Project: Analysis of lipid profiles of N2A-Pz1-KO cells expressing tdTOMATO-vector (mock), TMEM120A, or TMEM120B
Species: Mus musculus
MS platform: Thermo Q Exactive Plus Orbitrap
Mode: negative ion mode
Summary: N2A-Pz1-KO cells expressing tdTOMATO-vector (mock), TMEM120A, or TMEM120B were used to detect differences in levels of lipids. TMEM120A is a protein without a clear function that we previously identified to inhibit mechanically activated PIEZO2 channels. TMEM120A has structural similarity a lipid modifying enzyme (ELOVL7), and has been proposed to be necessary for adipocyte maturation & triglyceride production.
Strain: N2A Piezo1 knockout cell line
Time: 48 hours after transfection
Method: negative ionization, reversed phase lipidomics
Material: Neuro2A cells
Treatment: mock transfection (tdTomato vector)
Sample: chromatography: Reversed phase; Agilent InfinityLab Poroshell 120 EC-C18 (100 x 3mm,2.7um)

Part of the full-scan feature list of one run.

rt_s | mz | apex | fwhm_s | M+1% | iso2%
898 | 880.6601 | 7.7e4 | 13 | - | -
898 | 443.0665 | 6.4e4 | 57 | - | -
898 | 864.6661 | 6.2e4 | 7 | - | -
898 | 1135.3320 | 6.1e4 | 8 | - | -
898 | 595.5420 | 6.0e4 | 37 | - | -
898 | 255.1967 | 4.8e4 | 3 | - | -
898 | 776.5835 | 4.5e4 | 12 | - | -
898 | 847.8640 | 1.1e5 | 10 | - | -
898 | 656.5985 | 1.0e5 | 9 | - | -
898 | 1148.3389 | 7.4e4 | 6 | 115 | -
898 | 649.6338 | 6.8e4 | 9 | - | -
898 | 667.6357 | 6.1e4 | 6 | - | -
898 | 285.9998 | 5.3e4 | 8 | - | -
899 | 700.4861 | 1.7e5 | 20 | 88 | -
899 | 625.5974 | 1.6e5 | 11 | - | -
899 | 550.5646 | 1.3e5 | 20 | - | -
899 | 596.5906 | 1.3e5 | 8 | - | -
899 | 812.6560 | 1.2e5 | 8 | - | -
899 | 996.6183 | 6.3e4 | 8 | - | -
899 | 325.3112 | 4.6e4 | 43 | - | -
899 | 1012.7233 | 2.0e5 | 15 | 84 | -
899 | 241.0198 | 1.8e5 | 211 | - | -
899 | 648.6206 | 1.3e5 | 9 | - | -
899 | 933.7280 | 1.2e5 | 12 | - | -
899 | 695.5848 | 1.1e5 | 11 | - | -
899 | 915.7285 | 9.0e4 | 13 | - | -
899 | 986.7082 | 8.8e4 | 12 | 60 | -
899 | 665.5721 | 7.6e4 | 10 | - | -
899 | 461.0148 | 6.5e4 | 40 | - | -
899 | 627.6224 | 6.4e4 | 9 | - | -
899 | 723.5725 | 5.3e4 | 5 | - | -
899 | 740.6781 | 5.2e4 | 9 | - | -
899 | 473.2828 | 4.4e4 | 4 | - | -
899 | 910.6546 | 4.3e4 | 11 | - | -
900 | 600.5685 | 2.9e5 | 10 | 18 | -
900 | 639.5570 | 2.2e5 | 11 | 44 | -
900 | 1135.8348 | 9.2e4 | 11 | - | -
900 | 651.6138 | 8.3e4 | 10 | - | -
900 | 848.8673 | 7.4e4 | 10 | - | -
900 | 501.4676 | 6.0e4 | 13 | - | -
900 | 666.6404 | 5.9e4 | 9 | - | -
900 | 494.5022 | 5.2e4 | 8 | - | -
900 | 793.6587 | 5.0e4 | 4 | - | -
900 | 832.8227 | 4.5e4 | 4 | - | -
900 | 891.7188 | 4.5e4 | 4 | - | -
900 | 906.7106 | 2.3e5 | 12 | 29 | -
900 | 819.8307 | 1.5e5 | 11 | 62 | -
900 | 734.6033 | 9.2e4 | 10 | - | -
900 | 971.7167 | 4.3e4 | 4 | - | -
901 | 743.6414 | 2.0e5 | 10 | - | -
901 | 648.6315 | 1.6e5 | 7 | - | -
901 | 1149.3466 | 8.8e4 | 11 | - | -
901 | 1129.5941 | 8.4e4 | 12 | - | -
901 | 649.6249 | 8.1e4 | 7 | - | -
901 | 901.7410 | 7.1e4 | 13 | - | -
901 | 650.6092 | 2.4e5 | 11 | - | -
901 | 906.6761 | 2.1e5 | 14 | - | -
901 | 907.6788 | 2.0e5 | 15 | 36 | -
901 | 725.4955 | 1.8e5 | 10 | - | -
901 | 934.7017 | 1.2e5 | 31 | - | -
901 | 831.8192 | 7.1e4 | 10 | - | -
901 | 1136.8418 | 6.8e4 | 4 | - | -
901 | 980.7366 | 6.4e4 | 16 | - | -
902 | 992.7363 | 2.2e5 | 13 | 56 | -
902 | 1038.7383 | 6.2e4 | 10 | - | -
902 | 255.1604 | 5.0e4 | 27 | - | -
902 | 652.5885 | 4.3e4 | 8 | - | -
902 | 734.6677 | 3.0e5 | 11 | - | -
902 | 549.5612 | 3.0e5 | 20 | - | -
902 | 692.6578 | 2.2e5 | 11 | 47 | -
902 | 733.5999 | 1.8e5 | 11 | - | -
902 | 490.8918 | 1.3e5 | 354 | - | -
902 | 966.7213 | 9.4e4 | 14 | - | -
902 | 790.6565 | 8.8e4 | 8 | - | -
902 | 942.7215 | 7.1e4 | 18 | - | -
902 | 686.5841 | 6.1e4 | 10 | - | -
902 | 1014.7293 | 5.8e4 | 8 | - | -
902 | 624.1078 | 5.6e4 | 9 | - | -
902 | 721.5996 | 5.3e4 | 12 | - | -
902 | 1130.5975 | 4.8e4 | 11 | - | -
903 | 713.9972 | 3.5e5 | 15 | - | -
903 | 637.6252 | 3.3e5 | 16 | - | -
903 | 933.6937 | 2.8e5 | 13 | - | -
903 | 428.8737 | 2.3e5 | 475 | - | -
903 | 488.8948 | 1.6e5 | 388 | - | -
903 | 744.6447 | 1.0e5 | 10 | - | -
903 | 1025.8181 | 9.6e4 | 9 | 65 | -
903 | 878.6675 | 7.0e4 | 11 | - | -
903 | 242.2208 | 5.2e4 | 36 | - | -
903 | 277.1446 | 4.3e4 | 9 | - | -
903 | 417.3221 | 9.2e4 | 398 | - | -
903 | 745.5991 | 6.1e4 | 8 | 69 | -
903 | 701.5139 | 5.3e4 | 5 | - | -
904 | 735.6710 | 1.3e5 | 11 | 32 | -
904 | 646.5650 | 1.1e5 | 10 | - | -
904 | 659.5387 | 9.6e4 | 10 | 53 | -
904 | 676.6268 | 9.2e4 | 9 | - | -
904 | 854.6682 | 7.1e4 | 15 | 63 | -
904 | 312.2989 | 5.0e4 | 5 | - | -
904 | 726.5029 | 2.0e5 | 17 | 83 | -
904 | 259.9993 | 1.7e5 | 480 | - | -
904 | 645.5617 | 1.6e5 | 10 | - | -
904 | 714.4996 | 1.6e5 | 20 | - | -
904 | 681.6783 | 1.3e5 | 12 | - | -
904 | 520.3512 | 5.3e4 | 20 | - | -
905 | 638.6288 | 1.6e5 | 15 | - | -
905 | 932.6901 | 5.2e4 | 14 | - | -
905 | 664.6249 | 4.7e4 | 8 | - | -
905 | 795.2697 | 4.7e4 | 33 | - | -
905 | 738.5039 | 4.6e4 | 4 | - | -
905 | 479.4743 | 1.9e5 | 9 | - | -
905 | 257.2398 | 1.1e5 | 4 | - | -
905 | 686.5596 | 1.0e5 | 10 | - | -
905 | 559.4711 | 1.0e5 | 10 | - | -
905 | 685.5569 | 9.8e4 | 10 | - | -
905 | 1149.8499 | 7.2e4 | 12 | 69 | -
905 | 267.1438 | 6.1e4 | 116 | - | -
905 | 618.5321 | 5.9e4 | 12 | - | -
905 | 313.0785 | 5.6e4 | 12 | - | -
906 | 641.5732 | 1.0e5 | 10 | 58 | -
906 | 918.7195 | 5.8e4 | 13 | - | -
907 | 713.4952 | 3.4e5 | 19 | - | -
907 | 290.9689 | 1.2e5 | 102 | - | -
907 | 667.6609 | 7.3e4 | 12 | - | -
907 | 479.0246 | 4.3e4 | 32 | - | -
907 | 814.6717 | 1.1e5 | 9 | 51 | -
907 | 513.4442 | 7.8e4 | 10 | - | -
907 | 297.2799 | 6.8e4 | 82 | - | -
907 | 702.4993 | 5.1e4 | 12 | - | -
907 | 665.6568 | 4.8e4 | 9 | - | -
907 | 540.4632 | 4.4e4 | 11 | - | -
908 | 430.8708 | 1.8e5 | 474 | - | -
908 | 722.6678 | 1.8e5 | 10 | 54 | -
908 | 617.5290 | 1.3e5 | 12 | - | -
908 | 711.6071 | 1.2e5 | 9 | - | -
908 | 801.8092 | 9.6e4 | 11 | 64 | -
908 | 959.7118 | 7.7e4 | 10 | - | -
908 | 771.6170 | 7.4e4 | 10 | - | -
908 | 477.0276 | 5.6e4 | 88 | - | -
908 | 715.0041 | 1.1e5 | 17 | 53 | -
908 | 754.6957 | 5.8e4 | 11 | - | -
908 | 739.5106 | 5.6e4 | 8 | - | -
908 | 299.2592 | 4.6e4 | 7 | - | -
908 | 599.5044 | 4.5e4 | 7 | - | -
908 | 229.1446 | 4.3e4 | 64 | - | -
909 | 561.5618 | 1.9e5 | 14 | 45 | -
909 | 547.5457 | 7.6e4 | 15 | - | -
909 | 982.7522 | 7.1e4 | 19 | - | -
909 | 711.5722 | 5.6e4 | 8 | - | -
909 | 227.0926 | 4.3e4 | 8 | - | -
909 | 643.5444 | 1.3e5 | 12 | 45 | -
909 | 712.5748 | 1.0e5 | 10 | - | -
909 | 688.5553 | 6.8e4 | 11 | - | -
909 | 897.6853 | 5.0e4 | 9 | - | -
910 | 622.6149 | 3.1e5 | 11 | - | -
910 | 945.7408 | 6.9e4 | 16 | - | -
910 | 640.5887 | 5.4e4 | 10 | - | -
910 | 503.4832 | 3.3e5 | 10 | 36 | -
910 | 728.0128 | 1.2e5 | 17 | - | -
910 | 579.5997 | 6.7e4 | 13 | - | -
910 | 353.3425 | 5.4e4 | 24 | - | -
910 | 654.8870 | 4.5e4 | 54 | - | -
911 | 701.4949 | 1.1e5 | 20 | 82 | -
911 | 788.9777 | 5.0e4 | 27 | - | -
911 | 1160.5995 | 6.6e4 | 10 | 46 | -
911 | 857.6870 | 6.0e4 | 12 | - | -
911 | 682.6817 | 5.3e4 | 12 | - | -
912 | 916.7405 | 2.5e5 | 15 | 59 | -
912 | 652.6250 | 2.3e5 | 10 | 44 | -
912 | 1157.6247 | 1.5e5 | 10 | - | -
912 | 667.5882 | 1.4e5 | 11 | 35 | -
912 | 944.7374 | 1.2e5 | 16 | - | -
912 | 257.2397 | 1.0e5 | 2 | - | -
912 | 893.6998 | 5.2e4 | 12 | - | -
912 | 738.5901 | 4.6e4 | 9 | - | -
912 | 613.5815 | 4.6e4 | 10 | - | -
912 | 792.5580 | 4.3e4 | 11 | - | -
912 | 694.6736 | 8.7e4 | 9 | - | -
913 | 727.5095 | 1.3e5 | 20 | - | -
913 | 215.0925 | 4.9e4 | 94 | - | -
913 | 768.7115 | 4.5e4 | 9 | - | -
914 | 797.6389 | 1.7e5 | 10 | 27 | -
914 | 491.4833 | 1.2e5 | 10 | - | -
914 | 263.9498 | 5.7e4 | 107 | - | -
914 | 529.4985 | 4.7e4 | 10 | - | -
914 | 473.2827 | 4.3e4 | 50 | - | -
914 | 737.6869 | 1.4e5 | 11 | 31 | -
914 | 426.8767 | 1.3e5 | 375 | - | -
914 | 1158.6286 | 9.4e4 | 10 | - | -
914 | 856.6841 | 9.1e4 | 13 | - | -
914 | 772.5907 | 5.4e4 | 15 | - | -
914 | 728.5151 | 5.4e4 | 18 | - | -
914 | 703.5687 | 5.1e4 | 7 | - | -
915 | 678.6424 | 1.9e5 | 11 | 46 | -
915 | 771.5893 | 4.9e4 | 10 | - | -
915 | 739.5111 | 4.4e4 | 3 | 75 | -
915 | 739.6577 | 5.7e4 | 11 | 60 | 49
915 | 492.4866 | 4.8e4 | 11 | - | -
915 | 1014.7385 | 4.7e4 | 18 | - | -
915 | 821.5684 | 4.4e4 | 47 | - | -
916 | 736.6835 | 2.8e5 | 11 | - | -
916 | 908.6927 | 5.4e4 | 15 | - | -
916 | 857.6496 | 5.0e4 | 12 | - | -
917 | 984.7679 | 3.2e5 | 15 | - | -
917 | 994.7481 | 5.7e4 | 23 | - | -
917 | 1015.7423 | 4.4e4 | 10 | - | -
918 | 240.9835 | 3.0e5 | 277 | - | -
918 | 257.2398 | 1.1e5 | 5 | - | -
918 | 714.5902 | 9.2e4 | 10 | - | -
918 | 779.6025 | 4.6e4 | 21 | - | -
918 | 591.6086 | 2.4e5 | 21 | 39 | -
918 | 1020.7673 | 1.0e5 | 13 | 58 | -
918 | 1040.7543 | 9.0e4 | 16 | 69 | -
918 | 431.0479 | 6.7e4 | 203 | - | -
918 | 797.6895 | 5.3e4 | 8 | - | -
919 | 985.7713 | 2.0e5 | 16 | - | -
919 | 935.7094 | 1.3e5 | 17 | 43 | -
919 | 773.6323 | 5.7e4 | 9 | - | -
919 | 687.5714 | 8.5e4 | 9 | 41 | 37
919 | 494.5023 | 4.4e4 | 16 | - | -
920 | 740.6056 | 9.7e4 | 11 | 38 | -
921 | 961.7275 | 1.4e5 | 16 | 52 | -
921 | 799.6481 | 8.1e4 | 10 | 46 | -
921 | 782.7271 | 7.6e4 | 11 | - | -
921 | 843.8579 | 7.1e4 | 10 | 62 | -
921 | 541.4755 | 1.1e5 | 9 | 45 | 33
921 | 713.5868 | 1.1e5 | 11 | - | -
921 | 738.7004 | 4.9e4 | 8 | - | -
921 | 739.6023 | 4.6e4 | 11 | - | -
922 | 568.4949 | 6.0e4 | 10 | - | -
922 | 587.5022 | 1.3e5 | 10 | 37 | -
922 | 627.5362 | 5.1e4 | 8 | - | -
922 | 315.2289 | 5.0e4 | 57 | - | -
923 | 479.4834 | 2.1e5 | 11 | 36 | -
923 | 723.7249 | 9.5e4 | 13 | - | -
923 | 669.6041 | 8.2e4 | 12 | 53 | -
923 | 695.6212 | 7.8e4 | 11 | 55 | -
923 | 651.6046 | 6.0e4 | 12 | - | -
924 | 531.5145 | 2.3e5 | 10 | - | -
924 | 589.5930 | 6.1e4 | 24 | - | -
924 | 709.7094 | 6.1e4 | 13 | 56 | -
924 | 724.7282 | 6.4e4 | 10 | - | -
924 | 671.5751 | 5.2e4 | 10 | - | -
925 | 459.3267 | 2.0e5 | 466 | 39 | -
925 | 653.6198 | 5.2e4 | 9 | - | -
925 | 532.5178 | 1.0e5 | 11 | - | -
926 | 918.7564 | 1.1e5 | 15 | - | -
926 | 604.6119 | 6.9e4 | 11 | - | -
926 | 605.6242 | 2.7e5 | 15 | 47 | -
926 | 618.6281 | 1.1e5 | 11 | - | -
926 | 681.6615 | 7.4e4 | 10 | - | -
927 | 603.6085 | 1.2e5 | 15 | - | -
927 | 725.6314 | 4.7e4 | 13 | 58 | -
928 | 617.6247 | 2.0e5 | 14 | - | -
928 | 621.6471 | 5.6e4 | 13 | - | -
929 | 680.6578 | 1.8e5 | 9 | - | -
929 | 961.7720 | 1.2e5 | 18 | - | -
930 | 901.7168 | 5.1e4 | 12 | 63 | -
930 | 799.7052 | 4.3e4 | 9 | - | -
930 | 919.7598 | 5.5e4 | 18 | - | -
931 | 751.6489 | 4.7e4 | 13 | - | -
931 | 1012.7987 | 2.3e5 | 18 | - | -
931 | 988.7927 | 1.1e5 | 26 | - | -
931 | 810.7579 | 5.7e4 | 12 | - | -
931 | 944.7738 | 4.8e4 | 17 | 73 | -
931 | 766.7320 | 4.3e4 | 10 | 71 | -
932 | 633.6558 | 1.6e5 | 22 | - | -
932 | 989.7582 | 7.8e4 | 16 | 57 | -
932 | 743.6256 | 4.7e4 | 10 | - | -
932 | 1048.7979 | 4.6e4 | 18 | 90 | -
932 | 963.7432 | 7.4e4 | 13 | - | -
932 | 1068.7877 | 5.2e4 | 16 | 60 | -
932 | 286.0387 | 4.3e4 | 16 | - | -
933 | 801.6636 | 1.0e5 | 9 | 57 | -
933 | 885.9041 | 4.7e4 | 12 | 71 | -
933 | 1013.8020 | 1.5e5 | 16 | - | -
933 | 715.6025 | 1.5e5 | 11 | 61 | 39
934 | 987.7870 | 2.9e5 | 18 | - | -
934 | 257.2399 | 1.1e5 | 16 | - | -
935 | 742.6212 | 1.4e5 | 10 | - | -
935 | 768.6388 | 9.6e4 | 10 | 52 | -
935 | 1038.8136 | 4.8e4 | 14 | 71 | -
935 | 699.6442 | 4.7e4 | 12 | - | -
936 | 741.6180 | 1.1e5 | 11 | - | -
937 | 827.6790 | 8.0e4 | 10 | - | -
937 | 697.6369 | 5.9e4 | 10 | 64 | -
937 | 393.2679 | 4.5e4 | 130 | - | -
938 | 791.6795 | 1.9e5 | 11 | 52 | -
938 | 863.6964 | 8.8e4 | 11 | 64 | -
938 | 723.6523 | 7.0e4 | 10 | - | -
938 | 678.6786 | 6.8e4 | 8 | 39 | -
938 | 634.6591 | 8.7e4 | 18 | 24 | -
938 | 803.6731 | 6.3e4 | 10 | 58 | -
939 | 673.5927 | 5.8e4 | 10 | - | -
939 | 793.6164 | 4.8e4 | 10 | - | -
939 | 765.7734 | 6.1e4 | 12 | 58 | -
940 | 559.5461 | 5.3e4 | 9 | - | -
941 | 819.7662 | 6.2e4 | 8 | - | -
942 | 775.6156 | 1.3e5 | 36 | 49 | -
942 | 660.6745 | 9.4e4 | 14 | - | -
942 | 535.5458 | 8.1e4 | 11 | 36 | -
942 | 313.1646 | 5.5e4 | 301 | - | -
942 | 753.6644 | 5.5e4 | 11 | 55 | -
943 | 647.6714 | 2.0e5 | 15 | 48 | 14
943 | 646.6591 | 5.0e4 | 11 | - | -
943 | 631.6402 | 4.8e4 | 13 | 47 | -
943 | 818.7629 | 9.4e4 | 11 | - | -
944 | 661.6869 | 3.2e5 | 14 | 50 | -
944 | 327.1804 | 5.3e4 | 303 | - | -
944 | 279.1637 | 4.5e4 | 25 | - | -
944 | 645.6557 | 1.0e5 | 14 | - | -
945 | 659.6711 | 1.6e5 | 15 | - | -
945 | 1017.7886 | 7.4e4 | 17 | 59 | -
946 | 467.2439 | 2.1e5 | 446 | - | -
946 | 663.6935 | 4.4e4 | 13 | - | -
947 | 1014.8143 | 3.5e5 | 18 | 66 | -
948 | 277.1447 | 4.8e4 | 162 | - | -
948 | 829.6945 | 4.7e4 | 12 | - | -
948 | 989.8003 | 4.6e4 | 32 | - | -
948 | 794.7629 | 4.5e4 | 8 | 46 | -
949 | 1040.8293 | 2.9e5 | 19 | 70 | -
949 | 743.6338 | 8.3e4 | 11 | 53 | 33
949 | 286.0391 | 4.6e4 | 3 | - | -
950 | 675.7042 | 1.0e5 | 24 | 58 | -
950 | 623.9177 | 2.0e5 | 473 | - | -
950 | 770.6544 | 7.8e4 | 11 | 38 | -
951 | 286.0390 | 4.6e4 | 7 | - | -
952 | 819.7103 | 6.6e4 | 10 | 59 | -
952 | 1043.8040 | 5.5e4 | 15 | - | -
952 | 769.6511 | 4.9e4 | 10 | - | -
952 | 796.6697 | 4.4e4 | 10 | 58 | -
952 | 1113.5998 | 7.7e4 | 10 | - | -
953 | 1066.8472 | 6.4e4 | 11 | 65 | -
953 | 263.0717 | 5.9e4 | 9 | - | -
953 | 725.6678 | 4.8e4 | 10 | - | -
954 | 291.9888 | 5.9e4 | 268 | - | -
954 | 1114.6036 | 4.5e4 | 10 | - | -
955 | 298.1563 | 7.2e4 | 330 | - | -
955 | 807.8197 | 4.4e4 | 13 | - | -
956 | 846.7960 | 7.6e4 | 10 | - | -
956 | 561.5618 | 1.2e5 | 9 | 45 | -
956 | 286.0391 | 5.1e4 | 7 | - | -
959 | 687.7040 | 5.8e4 | 15 | - | -
960 | 937.7737 | 1.8e5 | 12 | 72 | -
960 | 690.7231 | 6.5e4 | 16 | - | -
961 | 299.2016 | 4.9e4 | 212 | - | -
962 | 701.7194 | 8.9e4 | 16 | 64 | -
963 | 1042.8448 | 2.2e5 | 20 | 69 | -
963 | 923.7947 | 5.3e4 | 10 | 62 | -
963 | 689.7198 | 1.3e5 | 15 | - | -
964 | 703.7353 | 2.0e5 | 16 | 60 | 15
964 | 1069.8661 | 1.6e5 | 20 | 42 | -
964 | 417.2106 | 4.8e4 | 145 | - | -
964 | 286.0391 | 4.9e4 | 5 | - | -
965 | 795.7109 | 1.0e5 | 10 | - | -
966 | 1044.8511 | 5.6e4 | 17 | - | -
967 | 821.7259 | 2.3e5 | 10 | 53 | -
967 | 717.7507 | 7.1e4 | 27 | 58 | -
967 | 1054.8915 | 6.4e4 | 13 | - | -
967 | 796.7142 | 5.9e4 | 12 | 29 | -
968 | 286.0391 | 6.3e4 | 2 | - | -
969 | 1068.8626 | 2.4e5 | 19 | - | -
969 | 1053.8880 | 9.1e4 | 11 | - | -
970 | 848.7468 | 5.1e4 | 11 | - | -
970 | 1045.8192 | 5.2e4 | 19 | - | -
970 | 283.1039 | 5.1e4 | 263 | - | -
971 | 312.1720 | 1.8e5 | 437 | - | -
971 | 847.7434 | 8.2e4 | 11 | - | -
973 | 211.1341 | 5.5e4 | 82 | - | -
975 | 286.0391 | 6.2e4 | 7 | - | -
977 | 277.1809 | 2.2e5 | 459 | - | -
977 | 925.8102 | 7.6e4 | 11 | 77 | -
977 | 1027.8214 | 4.3e4 | 10 | - | -
977 | 967.8136 | 9.3e4 | 11 | - | -
977 | 951.8280 | 8.3e4 | 10 | 59 | -
977 | 286.0391 | 7.3e4 | 9 | - | -
977 | 591.6085 | 7.2e4 | 11 | 42 | -
977 | 968.7815 | 6.6e4 | 11 | - | -
977 | 941.7631 | 5.3e4 | 11 | 65 | 34
978 | 270.2520 | 6.6e4 | 279 | - | -
979 | 732.7694 | 4.7e4 | 19 | - | -
981 | 745.7818 | 1.2e5 | 18 | 63 | 21
981 | 731.7663 | 8.9e4 | 19 | - | -
981 | 263.0353 | 6.9e4 | 137 | - | -
981 | 743.7659 | 6.5e4 | 16 | - | -
981 | 1096.8932 | 6.1e4 | 19 | - | -
985 | 849.7591 | 3.2e5 | 10 | 63 | 20
985 | 759.7991 | 4.5e4 | 29 | - | -
986 | 289.0342 | 4.4e4 | 85 | - | -
987 | 239.0958 | 6.9e4 | 160 | - | -
987 | 286.0391 | 5.8e4 | 4 | - | -
987 | 825.7129 | 4.4e4 | 7 | - | -
988 | 875.7743 | 1.4e5 | 12 | 63 | -
988 | 623.9538 | 5.1e4 | 100 | - | -
989 | 619.9233 | 5.4e4 | 82 | - | -
989 | 215.1289 | 4.4e4 | 178 | - | -
992 | 200.9974 | 4.6e4 | 254 | - | -
993 | 995.8444 | 7.6e4 | 13 | 30 | -
993 | 996.8122 | 4.7e4 | 13 | - | -
993 | 286.0391 | 7.6e4 | 10 | - | -
